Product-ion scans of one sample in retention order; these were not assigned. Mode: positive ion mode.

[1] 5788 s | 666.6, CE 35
High: 650.5; 651.4
Mid: 273.6; 313.3; 361.8; 425.0; 446.4; 528.9; 579.3; 598.6

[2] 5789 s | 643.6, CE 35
High: 335.5
Mid: 336.5; 625.5
Low: 196.1; 363.2; 531.4; 555.6; 569.4; 585.5; 624.7

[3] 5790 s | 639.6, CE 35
High: 333.4; 371.4; 372.2; 387.3; 389.3; 390.3; 407.7; 605.2; 621.5; 622.5

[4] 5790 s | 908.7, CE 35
High: 891.5
Low: 301.1; 397.1; 529.4; 702.6; 715.4; 774.5; 792.7; 847.2; 889.8

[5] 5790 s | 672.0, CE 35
High: 653.5
Mid: 542.6; 567.2; 613.8; 655.4
Low: 265.3; 369.7; 439.3; 611.5; 626.8

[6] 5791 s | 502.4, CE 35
High: 484.6; 485.3
Mid: 285.1; 301.2
Low: 283.3; 304.9; 382.8; 391.0; 417.9; 443.5

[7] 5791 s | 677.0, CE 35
High: 293.4; 310.3; 373.3; 391.9; 563.8; 589.7; 640.5; 658.0; 658.8; 659.8

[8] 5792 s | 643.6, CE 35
High: 335.5; 336.5; 625.5
Mid: 423.3; 439.2; 583.4; 585.7; 594.0; 597.3; 643.7

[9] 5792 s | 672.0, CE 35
High: 653.5
Mid: 367.2; 395.3; 530.3; 583.4
Low: 463.3; 551.4; 611.5; 635.6; 655.4

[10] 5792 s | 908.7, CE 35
High: 891.4
Mid: 353.0; 495.6
Low: 265.2; 351.1; 592.3; 667.9; 722.3; 808.9; 820.1

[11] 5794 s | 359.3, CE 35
High: 341.3
Mid: 251.2; 265.4
Low: 247.2; 271.1

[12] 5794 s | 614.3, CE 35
High: 572.2; 573.3; 596.5; 597.4
Mid: 463.3; 555.3; 568.7; 582.7; 586.5; 595.6

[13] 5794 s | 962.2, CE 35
High: 555.7; 564.0; 648.1; 655.6; 691.3; 711.6; 719.3; 926.0; 927.7; 943.9

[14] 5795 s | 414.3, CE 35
High: 396.3; 397.2
Mid: 327.0; 365.1; 368.4; 383.3
Low: 340.0; 369.4; 372.7; 379.3

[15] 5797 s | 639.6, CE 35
High: 387.1; 389.3; 406.9; 621.5
Mid: 369.2; 404.4; 553.5; 579.4; 611.5; 622.4

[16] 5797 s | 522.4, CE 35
High: 504.5
Mid: 184.0
Low: 298.4; 339.4; 503.3

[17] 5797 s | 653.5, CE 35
High: 635.5
Low: 265.2; 383.3; 385.3; 401.3; 403.3; 439.5; 443.6; 599.7

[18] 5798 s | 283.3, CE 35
High: 247.2; 265.2
Mid: 94.8; 122.9; 135.0; 149.1; 248.2; 266.2
Low: 129.0; 225.2

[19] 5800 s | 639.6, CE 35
High: 371.4; 387.3; 389.3; 406.8; 611.5; 621.4
Mid: 219.0; 369.3; 579.4; 622.5

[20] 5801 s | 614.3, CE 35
High: 415.2; 572.2; 595.7; 597.2
Mid: 305.3; 307.3; 550.2; 567.5; 573.3; 586.5

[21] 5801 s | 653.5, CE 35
High: 635.6
Low: 383.3; 387.1; 389.3; 403.4; 443.4; 447.3; 579.3; 593.4; 609.3

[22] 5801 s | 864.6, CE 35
High: 847.5
Mid: 300.9; 345.3; 447.4; 477.0; 616.4; 679.4; 690.5; 774.0; 846.7

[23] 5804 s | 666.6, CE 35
High: 631.0; 648.6
Mid: 292.1; 387.5; 427.2; 579.8; 588.5; 606.7; 617.6; 650.0

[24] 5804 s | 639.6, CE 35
High: 387.2; 389.3; 407.0; 621.4
Mid: 283.2; 369.2; 371.3; 579.1; 603.3; 611.7

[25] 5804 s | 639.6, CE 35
High: 333.5; 389.2; 390.4; 408.0; 621.7; 622.6
Mid: 372.2; 406.9; 605.1; 611.3

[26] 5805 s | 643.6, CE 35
High: 459.2; 626.8
Low: 220.9; 335.5; 336.4; 371.3; 500.4; 529.2; 575.0; 609.2

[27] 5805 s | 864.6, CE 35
High: 847.3
Mid: 679.2; 846.6
Low: 265.0; 353.4; 552.4; 567.2; 573.3; 788.1; 803.7

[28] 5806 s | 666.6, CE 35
High: 311.5; 478.2; 608.2; 630.7; 648.0; 648.6
Mid: 462.6; 521.4; 591.6; 617.3

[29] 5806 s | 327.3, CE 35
High: 310.2
Mid: 309.5
Low: 128.9; 214.2; 228.1; 250.2; 282.3; 292.4

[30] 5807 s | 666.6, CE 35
High: 621.6; 636.4; 649.6
Mid: 371.4; 389.4; 493.3; 507.2; 523.5; 579.3; 645.8

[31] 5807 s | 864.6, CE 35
High: 847.3
Mid: 309.2
Low: 396.8; 525.2; 766.6; 777.6; 803.3; 804.5; 830.1; 845.9

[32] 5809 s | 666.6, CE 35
High: 270.9; 311.6; 498.5; 577.6; 607.3; 612.4; 630.8; 631.9; 648.2; 648.9

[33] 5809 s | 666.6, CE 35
High: 633.4; 649.6
Mid: 321.5; 326.2; 327.3; 394.3; 551.4; 593.4; 609.3; 621.1

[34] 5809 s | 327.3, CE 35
High: 310.2
Low: 129.0; 143.0; 214.1; 228.2; 249.2; 250.2; 282.2; 292.2

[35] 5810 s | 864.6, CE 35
High: 847.4
Mid: 309.1; 485.1; 679.6; 846.5
Low: 379.4; 397.3; 409.2; 716.6; 741.1

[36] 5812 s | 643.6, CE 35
High: 335.4; 625.4
Mid: 611.8; 626.2; 643.4
Low: 308.4; 336.4; 429.3; 607.8; 615.6

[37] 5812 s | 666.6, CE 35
High: 229.1; 631.2; 649.5
Mid: 338.9; 435.2; 604.5; 625.6; 633.4; 636.3; 648.8

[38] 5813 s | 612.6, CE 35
High: 305.4; 566.4; 580.8; 594.7
Mid: 209.3; 415.3; 479.3; 545.4; 576.1; 595.5

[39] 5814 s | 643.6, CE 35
High: 335.5; 625.1
Mid: 253.0; 336.6; 379.3; 511.4; 555.2; 585.4; 599.4; 626.4

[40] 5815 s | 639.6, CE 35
High: 389.3; 390.3; 406.9; 612.6; 622.4
Mid: 333.4; 388.4; 408.0; 611.6; 623.5

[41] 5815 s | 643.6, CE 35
High: 335.5; 336.5; 459.3; 626.4; 627.3
Mid: 415.2; 608.9
Low: 268.0; 419.1; 620.6

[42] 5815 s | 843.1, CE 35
High: 249.2; 341.5; 407.8; 409.4; 457.5; 553.5; 623.4; 783.9; 824.7; 825.5

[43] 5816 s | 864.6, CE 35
High: 847.4
Mid: 846.2
Low: 477.8; 547.0; 658.3; 700.5; 715.5; 774.4; 805.4; 836.0

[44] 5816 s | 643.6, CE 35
High: 321.4; 335.4; 625.2; 625.9
Mid: 333.3; 336.5; 337.3; 515.2; 555.5; 607.5

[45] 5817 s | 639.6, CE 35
High: 389.4; 390.3; 406.9; 408.0; 611.4; 621.4; 622.5
Mid: 371.3; 605.4; 623.3

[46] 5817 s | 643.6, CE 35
High: 459.3
Mid: 626.4
Low: 265.1; 335.4; 336.5; 337.5; 415.4; 494.8; 586.7; 627.2

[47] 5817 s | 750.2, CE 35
High: 691.5; 731.6; 732.2
Mid: 365.4; 379.2; 389.3; 522.4; 674.4; 703.3; 713.5

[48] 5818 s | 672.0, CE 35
High: 653.4
Mid: 654.4
Low: 265.2; 417.2; 551.4; 611.4; 622.3; 626.0; 636.6; 655.3

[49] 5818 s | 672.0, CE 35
High: 653.4; 654.3
Mid: 265.2; 419.4; 603.6; 625.6; 626.7; 637.3; 655.3
Low: 503.3

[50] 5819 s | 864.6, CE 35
High: 846.6; 847.4
Mid: 300.7; 679.2
Low: 352.9; 415.4; 609.0; 783.1; 790.7; 804.8

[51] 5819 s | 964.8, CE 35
High: 459.2; 514.0; 616.4; 737.9; 760.7; 802.5; 860.4; 872.5; 890.6; 928.6

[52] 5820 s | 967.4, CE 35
High: 329.4; 547.5; 673.5; 679.7; 696.5; 754.1; 792.9; 921.4; 933.5; 948.6

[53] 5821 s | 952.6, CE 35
High: 831.3; 935.3; 936.0
Mid: 431.2; 697.6; 934.2
Low: 433.2; 529.2; 683.1; 727.3

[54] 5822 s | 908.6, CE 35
High: 787.2; 891.1
Mid: 329.3; 353.0; 477.3; 803.2
Low: 515.0; 523.2; 873.2; 891.9

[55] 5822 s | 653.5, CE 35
High: 635.5
Low: 383.3; 386.0; 387.3; 401.2; 403.3; 523.4; 607.2; 619.3; 621.3

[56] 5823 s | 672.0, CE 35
High: 653.5; 654.3
Mid: 265.4; 271.2; 419.3; 583.4; 586.3; 612.5; 634.7; 655.1

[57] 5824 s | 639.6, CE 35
High: 387.2; 389.3; 407.1; 579.4; 611.7; 621.4
Mid: 369.1; 371.4; 622.5; 625.2

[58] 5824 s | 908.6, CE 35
High: 787.4; 891.2
Mid: 329.1
Low: 313.2; 327.3; 353.3; 477.3; 803.5; 847.3; 890.2

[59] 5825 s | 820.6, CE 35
High: 803.3
Low: 265.1; 301.0; 543.2; 548.5; 759.5; 761.5; 783.7; 801.5; 802.2

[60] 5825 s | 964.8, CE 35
High: 385.2; 477.5; 482.3; 910.3; 915.4; 917.9; 922.2; 948.6
Mid: 343.2; 660.5

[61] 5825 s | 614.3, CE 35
High: 307.5; 572.3; 596.6; 597.4
Mid: 305.3; 415.3; 520.9; 573.3; 578.3; 595.4

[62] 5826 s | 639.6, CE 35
High: 389.3; 407.0; 621.4
Mid: 369.3; 371.3; 387.2; 579.4; 611.4
Low: 205.0; 624.3

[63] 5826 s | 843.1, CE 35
High: 254.2; 477.4; 778.9; 824.4; 825.1
Mid: 357.2; 435.1; 602.5; 694.5; 798.2

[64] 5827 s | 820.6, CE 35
High: 803.3
Low: 264.8; 287.4; 529.0; 572.5; 671.3; 699.2; 788.4; 801.9; 804.0

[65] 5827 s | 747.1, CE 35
High: 643.2; 689.6; 728.6; 729.5
Mid: 297.0; 531.6; 571.2; 659.5; 667.2; 687.6

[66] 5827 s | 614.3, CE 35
High: 307.5; 596.5; 597.4
Mid: 306.7; 415.3; 567.8; 572.3; 573.3; 595.7
Low: 221.1

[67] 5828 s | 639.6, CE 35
High: 389.3; 406.8; 621.6
Mid: 369.3; 371.2; 387.3; 495.5; 579.5; 611.6
Low: 219.1

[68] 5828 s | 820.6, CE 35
High: 803.5
Mid: 635.3; 802.8
Low: 265.1; 309.2; 311.2; 529.4; 699.0; 715.4; 801.8

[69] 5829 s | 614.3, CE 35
High: 572.3; 597.4
Mid: 305.4; 307.3; 415.2; 570.5; 573.4; 586.3; 595.6; 596.5

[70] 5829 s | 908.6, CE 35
High: 787.4; 891.2
Mid: 477.0
Low: 329.3; 505.0; 639.5; 655.3; 683.1; 890.1; 892.0

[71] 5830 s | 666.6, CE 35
High: 436.2; 448.3; 485.4; 619.2; 632.9; 635.5; 649.7; 650.6
Mid: 416.2; 602.3

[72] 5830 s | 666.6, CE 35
High: 311.1; 544.8; 581.4; 606.2; 610.3; 617.6; 620.1; 630.3; 648.4; 649.3

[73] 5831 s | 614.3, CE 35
High: 307.4; 415.3; 596.5; 597.3
Mid: 265.1; 306.2; 315.3; 572.4; 578.4; 595.6

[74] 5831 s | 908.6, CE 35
High: 891.3; 892.4
Mid: 787.2; 788.4
Low: 353.2; 477.2; 478.4; 592.8; 625.8; 699.4

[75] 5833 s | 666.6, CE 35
High: 629.7; 648.3
Mid: 295.2; 431.7; 610.3; 617.3; 620.2; 621.6; 647.4; 649.3

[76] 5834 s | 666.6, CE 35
High: 311.2; 407.2; 537.3; 573.2; 607.6; 621.1; 649.1; 649.8; 650.8
Mid: 547.5

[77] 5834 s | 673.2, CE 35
High: 654.7; 655.5
Mid: 307.0; 351.4; 375.3; 501.5; 626.2; 628.7; 641.3; 656.4

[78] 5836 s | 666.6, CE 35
High: 306.0; 311.2; 509.5; 560.8; 565.4; 577.4; 610.4; 630.5; 648.3; 649.3

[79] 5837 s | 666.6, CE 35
High: 631.4; 649.4
Mid: 313.2; 445.2; 553.8; 607.5; 609.6; 623.6; 626.3; 646.9

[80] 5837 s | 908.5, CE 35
High: 787.1; 891.2
Low: 329.4; 396.8; 415.3; 432.8; 476.9; 523.2; 644.3; 683.5

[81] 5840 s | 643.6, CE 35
High: 335.4; 625.4
Mid: 336.4; 569.3; 583.6; 607.4
Low: 182.9; 585.7; 602.2; 626.2

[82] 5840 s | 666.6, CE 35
High: 649.4
Mid: 338.2; 389.2; 439.5; 493.1; 607.2; 650.0
Low: 429.3; 501.5; 621.3

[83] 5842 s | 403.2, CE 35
High: 329.0
Mid: 272.9; 361.1
Low: 134.9; 150.9; 153.0; 213.1; 385.3

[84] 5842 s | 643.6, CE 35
High: 335.4; 336.4; 583.2; 625.7
Mid: 325.2; 387.4; 445.6; 607.1; 624.8; 643.8

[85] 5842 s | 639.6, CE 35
High: 387.3; 389.3; 390.3; 407.1; 621.5; 622.5; 623.4
Mid: 371.4; 611.6; 612.6

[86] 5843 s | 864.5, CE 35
High: 743.4; 847.4
Mid: 329.2; 477.3; 639.4; 846.7
Low: 311.3; 551.4; 655.6; 803.5

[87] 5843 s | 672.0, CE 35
High: 653.5
Mid: 419.3; 635.4; 654.4; 655.3
Low: 397.0; 567.3; 597.6; 613.7; 652.9

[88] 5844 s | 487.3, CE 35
High: 241.1; 267.2; 287.3; 429.4; 431.3; 441.2; 448.8; 451.4; 468.6; 469.3

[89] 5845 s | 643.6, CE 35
High: 335.4; 625.5
Mid: 270.9; 309.5; 336.6; 391.4; 584.1; 585.5; 643.6
Low: 437.5

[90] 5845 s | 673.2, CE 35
High: 654.5; 655.4
Mid: 397.2; 417.3; 459.2; 551.3; 613.4; 637.2; 641.3; 656.3

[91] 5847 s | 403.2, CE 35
High: 328.9; 330.0
Mid: 272.9; 362.1
Low: 212.8; 269.1; 269.9; 273.9; 355.1; 386.2

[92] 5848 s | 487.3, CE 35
High: 431.2; 441.3; 443.4; 469.5
Mid: 219.6; 357.6; 360.5; 459.0; 468.8; 470.5

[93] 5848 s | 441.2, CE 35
High: 367.9; 385.8; 423.3
Mid: 207.0; 211.1; 248.8; 269.3; 295.2; 315.2; 395.4

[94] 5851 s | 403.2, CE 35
High: 329.0; 329.9
Mid: 273.9; 361.9
Low: 269.8; 272.9; 355.1; 386.2

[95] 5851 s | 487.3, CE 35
High: 345.2; 429.4; 431.2; 445.0; 450.5; 457.0; 469.2
Mid: 255.1; 319.3; 430.4

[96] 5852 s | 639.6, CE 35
High: 389.3; 407.1; 621.5
Mid: 204.8; 369.2; 371.2; 387.0; 611.3
Low: 406.4; 639.2

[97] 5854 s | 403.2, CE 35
High: 329.1; 330.0
Mid: 362.0
Low: 217.0; 268.7; 270.0; 272.8; 274.0; 386.9

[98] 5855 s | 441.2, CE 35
High: 309.3; 367.4; 368.0; 385.7; 395.1; 423.3
Mid: 283.1; 315.0; 405.3; 422.3

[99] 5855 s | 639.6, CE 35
High: 387.2; 389.3; 406.8; 621.5
Mid: 371.2; 415.2; 611.5; 620.7
Low: 369.3; 430.0

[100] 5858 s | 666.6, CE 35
High: 648.5; 649.5
Mid: 209.1; 417.5; 476.3; 564.8; 576.1; 622.8; 623.7; 631.2

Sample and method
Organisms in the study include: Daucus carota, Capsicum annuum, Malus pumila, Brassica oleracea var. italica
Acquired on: LTQ-FT (Thermo Fisher Scientific)
This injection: organism: Fragaria x ananassa; tissue: fruit; isolate: KDRI2022_SE62_KP015
Study: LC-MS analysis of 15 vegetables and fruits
